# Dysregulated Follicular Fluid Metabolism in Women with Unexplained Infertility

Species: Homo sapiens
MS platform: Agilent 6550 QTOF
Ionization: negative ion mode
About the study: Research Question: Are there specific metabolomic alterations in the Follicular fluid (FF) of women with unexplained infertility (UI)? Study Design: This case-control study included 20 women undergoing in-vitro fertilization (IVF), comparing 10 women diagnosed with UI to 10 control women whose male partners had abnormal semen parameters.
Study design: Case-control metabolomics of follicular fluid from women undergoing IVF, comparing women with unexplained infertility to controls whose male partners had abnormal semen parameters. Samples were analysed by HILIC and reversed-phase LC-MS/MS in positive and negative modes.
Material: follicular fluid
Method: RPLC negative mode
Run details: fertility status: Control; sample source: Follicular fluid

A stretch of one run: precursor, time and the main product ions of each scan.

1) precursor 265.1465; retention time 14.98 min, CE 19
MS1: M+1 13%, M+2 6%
265.1467 = 1000, 216.9879 = 541, 244.9833 = 146, 146.8644 = 132, 121.0286 = 132,
116.9916 = 125, 182.9840 = 99, 154.9926 = 97, 112.9845 = 94, 108.9906 = 92,
147.0086 = 92, 208.9954 = 91, 178.9875 = 91, 148.8603 = 81

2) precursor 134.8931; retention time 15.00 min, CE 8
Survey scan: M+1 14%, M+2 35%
134.8929 = 1000, 100.9234 = 230, 120.0239 = 123, 100.8556 = 18

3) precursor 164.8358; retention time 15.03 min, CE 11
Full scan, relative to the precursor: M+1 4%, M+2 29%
164.8357 = 1000, 116.9953 = 406, 131.8599 = 226, 114.9958 = 160, 121.8764 = 154,
122.9320 = 142, 122.8983 = 51, 123.1058 = 26

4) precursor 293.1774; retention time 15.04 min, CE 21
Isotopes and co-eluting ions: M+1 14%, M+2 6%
293.1763 = 1000, 252.9908 = 247, 244.9849 = 237, 228.9898 = 217, 254.9861 = 210,
193.1597 = 194, 242.9861 = 182, 266.9869 = 166, 177.0014 = 159, 273.9889 = 149,
276.9894 = 148, 136.0877 = 133, 178.9990 = 133, 121.0068 = 131

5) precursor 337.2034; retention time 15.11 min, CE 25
183.0115 = 1000, 337.2026 = 465, 278.9887 = 245, 204.9902 = 238, 290.9865 = 230,
184.0163 = 227, 318.9834 = 225, 254.9861 = 214, 116.9936 = 193, 216.9878 = 186,
300.9857 = 172, 256.9855 = 167, 296.9899 = 152, 240.9908 = 141

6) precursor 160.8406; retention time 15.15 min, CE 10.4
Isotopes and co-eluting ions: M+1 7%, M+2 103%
160.8398 = 1000, 142.9890 = 203, 116.8978 = 141, 118.1459 = 83, 115.9197 = 75,
141.0098 = 69, 118.0297 = 57, 121.0058 = 51, 117.0316 = 29

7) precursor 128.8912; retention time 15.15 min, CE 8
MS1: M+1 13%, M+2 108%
128.8930 = 1000, 129.0126 = 287, 128.8708 = 192, 128.9976 = 142

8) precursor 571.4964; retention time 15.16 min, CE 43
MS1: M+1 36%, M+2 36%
146.8668 = 1000, 414.9733 = 799, 378.9712 = 761, 352.9821 = 703, 316.9796 = 658,
426.9755 = 658, 223.0004 = 601, 314.9868 = 583, 372.9892 = 566, 542.1747 = 537,
397.9855 = 535, 433.0129 = 519, 455.9796 = 510, 305.0160 = 504

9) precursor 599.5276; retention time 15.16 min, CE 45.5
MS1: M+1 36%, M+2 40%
376.9845 = 1000, 146.8665 = 944, 125.0885 = 646, 417.0013 = 607, 350.9890 = 557,
421.9831 = 544, 187.0994 = 514, 396.9864 = 477, 452.9962 = 472, 254.7673 = 399,
192.9825 = 382, 181.8409 = 379, 186.1486 = 348, 282.9812 = 343

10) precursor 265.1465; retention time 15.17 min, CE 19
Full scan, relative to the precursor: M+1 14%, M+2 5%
265.1454 = 1000, 216.9844 = 299, 206.9872 = 186, 156.8935 = 151, 148.8630 = 150,
227.0073 = 132, 190.9887 = 122, 178.9913 = 120, 154.9892 = 113, 240.9872 = 112,
108.9877 = 108, 246.9807 = 106, 108.0431 = 102, 121.0250 = 101

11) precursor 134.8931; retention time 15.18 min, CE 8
134.8933 = 1000, 100.9247 = 220, 100.9081 = 89, 117.0131 = 76, 114.9967 = 75

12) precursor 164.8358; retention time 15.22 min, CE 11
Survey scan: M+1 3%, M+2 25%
164.8350 = 1000, 129.8684 = 201, 114.9983 = 199, 116.9897 = 171, 123.0053 = 138,
122.8821 = 121, 109.0225 = 118, 127.8760 = 44, 122.0456 = 31, 144.9903 = 24

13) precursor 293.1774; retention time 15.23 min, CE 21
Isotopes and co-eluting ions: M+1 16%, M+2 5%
293.1794 = 1000, 228.9893 = 440, 230.9849 = 260, 125.0221 = 193, 254.9861 = 177,
266.9873 = 172, 136.0895 = 171, 190.9899 = 151, 248.9883 = 149, 178.9915 = 149,
242.9852 = 147, 192.1133 = 143, 216.9897 = 139, 256.9816 = 138

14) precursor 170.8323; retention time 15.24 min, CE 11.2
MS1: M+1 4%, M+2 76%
104.9939 = 1000, 142.9926 = 977, 152.9975 = 665, 170.8322 = 602, 136.9323 = 462,
127.0778 = 373, 102.9931 = 253, 139.8667 = 234, 150.9881 = 229, 134.8555 = 167,
104.0035 = 162, 136.9623 = 144, 154.0022 = 138, 101.0026 = 123

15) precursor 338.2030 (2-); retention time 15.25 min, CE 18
340.2007 = 1000, 183.0110 = 692, 340.9863 = 676, 278.9857 = 450, 341.1891 = 443,
254.9846 = 422, 298.9893 = 364, 216.9887 = 337, 280.9836 = 306, 318.9819 = 288,
300.9875 = 285, 290.9880 = 281, 236.9936 = 270, 320.9875 = 219

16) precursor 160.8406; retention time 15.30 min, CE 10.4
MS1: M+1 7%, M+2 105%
160.8412 = 1000, 141.0139 = 95, 139.1429 = 18

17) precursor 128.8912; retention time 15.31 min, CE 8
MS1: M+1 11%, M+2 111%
128.8911 = 1000, 115.0033 = 146

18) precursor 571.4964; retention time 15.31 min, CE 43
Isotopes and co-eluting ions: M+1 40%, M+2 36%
144.8690 = 1000, 342.9835 = 905, 146.8635 = 831, 222.9946 = 572, 366.9724 = 563,
339.2028 = 542, 308.9965 = 528, 242.9580 = 528, 428.9778 = 476, 325.0153 = 469,
390.9670 = 466, 312.9836 = 465, 406.9689 = 463, 213.0172 = 461

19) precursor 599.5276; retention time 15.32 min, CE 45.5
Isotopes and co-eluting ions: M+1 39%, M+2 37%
376.9790 = 1000, 144.8678 = 998, 125.0935 = 936, 254.7676 = 899, 350.9873 = 863,
130.9860 = 742, 369.9807 = 739, 122.9745 = 708, 274.0372 = 681, 152.9934 = 650,
221.1101 = 643, 290.0114 = 626, 101.0657 = 621, 412.9898 = 605

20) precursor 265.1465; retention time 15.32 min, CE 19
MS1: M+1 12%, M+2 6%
265.1460 = 1000, 216.9890 = 213, 147.0102 = 202, 146.8662 = 190, 178.9919 = 112,
148.8603 = 111, 215.9906 = 110, 244.9812 = 99, 121.0288 = 94, 216.9717 = 94,
166.9961 = 88, 148.8518 = 88, 182.9890 = 79, 224.9959 = 78

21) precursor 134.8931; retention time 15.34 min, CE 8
134.8928 = 1000, 100.9254 = 411, 108.0214 = 163, 114.9881 = 160, 132.8820 = 125,
101.9251 = 94, 116.9944 = 38, 100.0181 = 24

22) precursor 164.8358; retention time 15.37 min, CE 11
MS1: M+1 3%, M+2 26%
164.8349 = 1000, 116.9945 = 192, 137.9912 = 103, 121.0284 = 101, 121.8764 = 55

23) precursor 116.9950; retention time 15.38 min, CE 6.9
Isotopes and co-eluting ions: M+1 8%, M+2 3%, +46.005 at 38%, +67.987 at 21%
116.9956 = 1000, 100.9186 = 45, 113.8708 = 26

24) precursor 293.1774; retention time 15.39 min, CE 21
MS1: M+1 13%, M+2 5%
293.1772 = 1000, 254.9881 = 383, 193.1544 = 251, 256.9826 = 220, 228.9883 = 187,
252.9825 = 185, 244.9804 = 185, 234.9951 = 161, 234.9815 = 152, 206.9857 = 150,
248.9821 = 147, 116.9937 = 135, 178.9885 = 133, 183.0119 = 124

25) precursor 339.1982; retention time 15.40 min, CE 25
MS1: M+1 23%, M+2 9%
339.1980 = 1000, 183.0105 = 409, 300.9914 = 154, 254.9874 = 127, 216.9861 = 122,
318.9805 = 103, 184.0129 = 101, 282.9723 = 98, 322.9911 = 92, 214.9889 = 90,
140.9945 = 89, 204.9935 = 83, 236.9943 = 71, 266.9880 = 69

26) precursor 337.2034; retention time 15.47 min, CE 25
183.0107 = 1000, 337.2065 = 348, 216.9890 = 333, 278.9841 = 240, 184.0167 = 231,
318.9822 = 189, 290.9819 = 169, 316.9771 = 155, 197.0255 = 118, 266.9828 = 117,
204.9878 = 112, 299.0016 = 111, 254.9823 = 108, 116.9950 = 102

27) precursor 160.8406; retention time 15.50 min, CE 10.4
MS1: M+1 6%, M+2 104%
160.8425 = 1000, 140.9958 = 350, 117.0140 = 229, 120.9365 = 204, 132.0279 = 124,
142.9854 = 116, 135.0173 = 65, 119.0145 = 44

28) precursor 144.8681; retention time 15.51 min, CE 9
144.8691 = 1000, 102.0234 = 181, 104.9940 = 169, 114.9962 = 147

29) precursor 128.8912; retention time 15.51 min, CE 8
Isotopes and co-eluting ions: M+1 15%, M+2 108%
128.8914 = 1000, 102.9791 = 251

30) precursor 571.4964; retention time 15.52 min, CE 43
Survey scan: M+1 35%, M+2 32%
146.8641 = 1000, 134.9856 = 943, 148.8617 = 763, 370.9884 = 738, 154.9851 = 669,
462.9666 = 611, 514.9860 = 536, 171.1016 = 520, 415.9810 = 476, 322.9966 = 471,
190.0019 = 463, 116.9945 = 458, 260.7542 = 457, 125.0954 = 453

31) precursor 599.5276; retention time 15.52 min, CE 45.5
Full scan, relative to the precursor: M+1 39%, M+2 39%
144.8693 = 1000, 187.0972 = 826, 125.0977 = 821, 254.7719 = 733, 392.9808 = 662,
390.9827 = 653, 132.8807 = 647, 270.9623 = 634, 324.9682 = 626, 152.8809 = 625,
145.0782 = 603, 341.9851 = 589, 523.0017 = 579, 310.7791 = 558

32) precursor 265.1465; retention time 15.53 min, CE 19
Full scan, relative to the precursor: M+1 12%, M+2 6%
265.1456 = 1000, 216.9894 = 207, 146.8660 = 191, 116.9950 = 171, 147.0039 = 121,
148.8640 = 108, 218.9884 = 98, 244.9799 = 91, 179.0255 = 83, 245.0004 = 82,
202.9887 = 66, 204.9927 = 66, 178.9910 = 66, 197.0012 = 62

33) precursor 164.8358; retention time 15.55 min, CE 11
164.8367 = 1000, 116.9955 = 377, 124.0108 = 228, 132.8694 = 108, 107.9996 = 103,
102.9965 = 80, 147.8808 = 75, 108.0140 = 59, 145.0113 = 39, 124.0418 = 12

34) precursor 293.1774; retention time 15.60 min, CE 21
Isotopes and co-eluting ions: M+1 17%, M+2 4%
293.1772 = 1000, 276.9912 = 292, 254.9887 = 208, 256.9846 = 191, 204.9856 = 187,
226.9923 = 156, 152.9923 = 153, 168.9901 = 142, 252.9892 = 133, 193.1586 = 127,
206.9819 = 122, 160.9894 = 116, 244.9816 = 115, 209.0021 = 114

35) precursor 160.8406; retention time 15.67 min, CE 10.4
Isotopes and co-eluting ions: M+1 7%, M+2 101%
160.8394 = 1000, 142.9932 = 168, 140.9956 = 162, 120.9364 = 148, 141.0159 = 29

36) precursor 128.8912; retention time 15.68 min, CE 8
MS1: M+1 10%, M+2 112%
128.8901 = 1000, 103.0000 = 149, 124.2710 = 38

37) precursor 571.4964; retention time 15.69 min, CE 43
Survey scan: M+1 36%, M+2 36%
146.8665 = 1000, 242.9881 = 664, 400.9711 = 661, 431.0138 = 599, 344.9856 = 596,
112.9217 = 590, 130.9941 = 523, 402.9852 = 498, 426.9818 = 495, 408.9797 = 495,
365.0016 = 483, 368.9835 = 464, 124.9857 = 451, 230.9910 = 439

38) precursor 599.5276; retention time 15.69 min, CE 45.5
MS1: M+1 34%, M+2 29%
144.8672 = 1000, 111.0779 = 884, 125.0958 = 872, 193.0327 = 789, 324.9782 = 721,
378.9723 = 695, 366.9998 = 678, 328.9773 = 659, 246.9985 = 649, 364.9808 = 646,
187.0918 = 643, 289.0275 = 642, 300.9934 = 604, 335.0087 = 597

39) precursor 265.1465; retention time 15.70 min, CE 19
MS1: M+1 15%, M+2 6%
265.1482 = 1000, 216.9902 = 294, 116.9913 = 232, 178.9901 = 221, 194.9877 = 167,
148.8621 = 146, 248.9911 = 123, 146.8622 = 113, 121.0271 = 108, 116.9719 = 104,
217.9954 = 101, 199.0041 = 95, 121.0029 = 94, 179.0718 = 93

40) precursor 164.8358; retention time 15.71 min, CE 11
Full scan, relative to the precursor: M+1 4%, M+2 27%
164.8341 = 1000, 116.9944 = 723, 116.9721 = 365, 144.9876 = 269, 139.0313 = 240,
137.0031 = 217, 103.0530 = 193, 108.0175 = 188, 117.9984 = 140

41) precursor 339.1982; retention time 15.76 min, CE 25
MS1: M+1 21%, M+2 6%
339.1986 = 1000, 183.0103 = 630, 216.9907 = 232, 252.9868 = 143, 300.9908 = 130,
280.9864 = 116, 236.9928 = 105, 236.9809 = 97, 254.9852 = 91, 294.9821 = 90,
322.9928 = 88, 298.9920 = 80, 320.9794 = 77, 256.9876 = 72

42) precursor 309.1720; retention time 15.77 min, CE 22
183.0107 = 1000, 309.1725 = 323, 290.9849 = 240, 184.0183 = 195, 149.0949 = 153,
244.9820 = 120, 204.9856 = 105, 240.9858 = 97, 272.9944 = 94, 216.9879 = 92,
242.9862 = 87, 270.9980 = 75, 292.9861 = 73, 222.9899 = 67

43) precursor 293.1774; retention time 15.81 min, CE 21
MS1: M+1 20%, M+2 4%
293.1780 = 1000, 178.9925 = 172, 228.9870 = 160, 254.9864 = 150, 252.9966 = 142,
166.9929 = 123, 136.0889 = 119, 193.1591 = 119, 244.9814 = 117, 266.9856 = 115,
143.0112 = 113, 226.9876 = 107, 130.9897 = 104, 257.0012 = 97

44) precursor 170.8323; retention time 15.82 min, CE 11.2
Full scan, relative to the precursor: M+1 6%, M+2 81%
170.8323 = 1000, 104.9956 = 867, 102.9953 = 516, 120.9878 = 489, 142.9904 = 392,
132.9944 = 306, 121.9879 = 247, 104.9722 = 242, 152.9935 = 236, 156.8419 = 175,
135.8845 = 156, 133.8963 = 122, 122.9937 = 107, 131.0813 = 107

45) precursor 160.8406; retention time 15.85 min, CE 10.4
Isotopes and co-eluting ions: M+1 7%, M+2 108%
160.8414 = 1000, 142.9927 = 133, 143.0058 = 64, 127.8524 = 62, 101.0154 = 42,
130.1223 = 21

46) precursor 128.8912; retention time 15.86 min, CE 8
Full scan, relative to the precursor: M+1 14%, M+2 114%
128.8895 = 1000, 128.9810 = 498

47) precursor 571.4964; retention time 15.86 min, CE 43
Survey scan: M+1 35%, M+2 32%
144.8689 = 1000, 439.0147 = 812, 262.7807 = 807, 231.0074 = 801, 393.0479 = 791,
486.3701 = 771, 260.7358 = 759, 428.6751 = 701, 329.0065 = 695, 227.1796 = 674,
148.8593 = 667, 112.9853 = 644, 452.9753 = 633, 242.9857 = 629

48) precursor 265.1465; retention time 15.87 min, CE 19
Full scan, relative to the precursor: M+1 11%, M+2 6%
265.1456 = 1000, 216.9903 = 499, 121.0296 = 214, 244.9834 = 212, 178.9926 = 199,
146.8662 = 188, 226.9855 = 146, 147.0057 = 146, 148.8633 = 140, 248.9865 = 131,
246.9895 = 103, 108.9897 = 97, 228.9879 = 82, 117.0055 = 72

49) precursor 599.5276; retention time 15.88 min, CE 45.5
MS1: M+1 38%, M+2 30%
144.8657 = 1000, 232.9781 = 821, 192.9904 = 788, 340.9833 = 766, 376.9803 = 759,
139.1086 = 686, 128.0417 = 658, 158.9889 = 625, 266.9816 = 607, 362.9760 = 579,
400.9659 = 576, 228.9831 = 570, 146.8596 = 560, 254.7728 = 554

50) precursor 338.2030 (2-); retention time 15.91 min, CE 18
340.2026 = 1000, 183.0112 = 893, 340.9841 = 617, 341.1943 = 399, 278.9872 = 383,
254.9845 = 376, 216.9886 = 347, 318.9815 = 304, 320.9815 = 287, 252.9867 = 279,
298.9879 = 261, 290.9801 = 222, 300.9891 = 214, 116.9952 = 208

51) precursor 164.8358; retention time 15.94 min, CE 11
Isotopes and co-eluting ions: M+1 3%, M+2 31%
116.9940 = 1000, 164.8349 = 809, 124.0115 = 583, 144.9859 = 476, 114.9965 = 342,
108.0213 = 342, 130.8661 = 239, 131.8559 = 200, 125.0022 = 140, 147.0243 = 82,
110.0221 = 70

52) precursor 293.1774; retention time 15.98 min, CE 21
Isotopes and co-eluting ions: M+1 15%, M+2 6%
293.1785 = 1000, 254.9857 = 262, 228.9882 = 260, 248.9936 = 238, 266.9842 = 183,
274.9929 = 151, 266.9998 = 141, 256.9875 = 133, 206.9842 = 122, 207.9967 = 122,
216.9908 = 120, 178.9927 = 110, 188.8384 = 110, 137.0910 = 105

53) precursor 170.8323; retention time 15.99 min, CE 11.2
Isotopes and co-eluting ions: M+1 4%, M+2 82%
104.9951 = 1000, 170.8288 = 459, 120.9771 = 244, 133.8989 = 236, 111.9874 = 192,
142.9920 = 181, 132.9818 = 177, 135.8886 = 176, 120.9886 = 166, 140.8903 = 161,
139.0772 = 137, 140.9822 = 89, 131.0777 = 74, 140.0436 = 72

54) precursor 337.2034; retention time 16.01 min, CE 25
183.0105 = 1000, 337.2025 = 392, 184.0158 = 361, 278.9863 = 348, 116.9958 = 247,
254.9837 = 234, 318.9841 = 178, 204.9890 = 176, 266.9821 = 171, 290.9831 = 171,
214.9940 = 170, 170.9881 = 145, 316.9801 = 140, 216.9910 = 131

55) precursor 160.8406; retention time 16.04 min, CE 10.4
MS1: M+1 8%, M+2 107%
160.8404 = 1000, 142.9764 = 217, 141.9955 = 67

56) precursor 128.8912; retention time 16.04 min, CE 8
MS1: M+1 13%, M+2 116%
128.8905 = 1000, 128.9928 = 69

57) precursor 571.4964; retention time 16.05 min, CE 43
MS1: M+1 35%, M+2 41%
146.8650 = 1000, 144.8689 = 966, 148.8608 = 723, 316.9868 = 556, 462.9608 = 469,
534.9661 = 457, 236.9662 = 446, 395.9868 = 442, 432.7049 = 441, 139.9391 = 438,
282.9739 = 437, 211.0169 = 431, 242.9704 = 416, 166.8334 = 414

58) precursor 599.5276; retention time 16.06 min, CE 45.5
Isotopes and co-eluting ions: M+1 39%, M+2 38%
364.9835 = 1000, 187.0988 = 667, 396.9861 = 594, 334.9908 = 555, 162.9808 = 549,
376.9758 = 535, 389.9890 = 533, 410.9856 = 528, 215.0082 = 519, 125.0964 = 507,
287.0131 = 502, 340.9755 = 498, 417.0037 = 477, 428.9782 = 477

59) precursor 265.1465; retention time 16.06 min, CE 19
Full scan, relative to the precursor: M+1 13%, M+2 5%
265.1453 = 1000, 216.9884 = 344, 247.0015 = 211, 121.0285 = 145, 216.9694 = 133,
182.9863 = 123, 148.8635 = 111, 226.9914 = 106, 179.0390 = 105, 108.9790 = 90,
248.9864 = 89, 170.9790 = 88, 116.9944 = 83, 249.0073 = 80

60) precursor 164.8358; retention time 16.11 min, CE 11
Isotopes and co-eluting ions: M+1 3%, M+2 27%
164.8328 = 1000, 144.9873 = 246, 114.9925 = 220, 147.0014 = 155, 127.8754 = 144,
124.0154 = 129, 123.9913 = 91, 116.9944 = 75
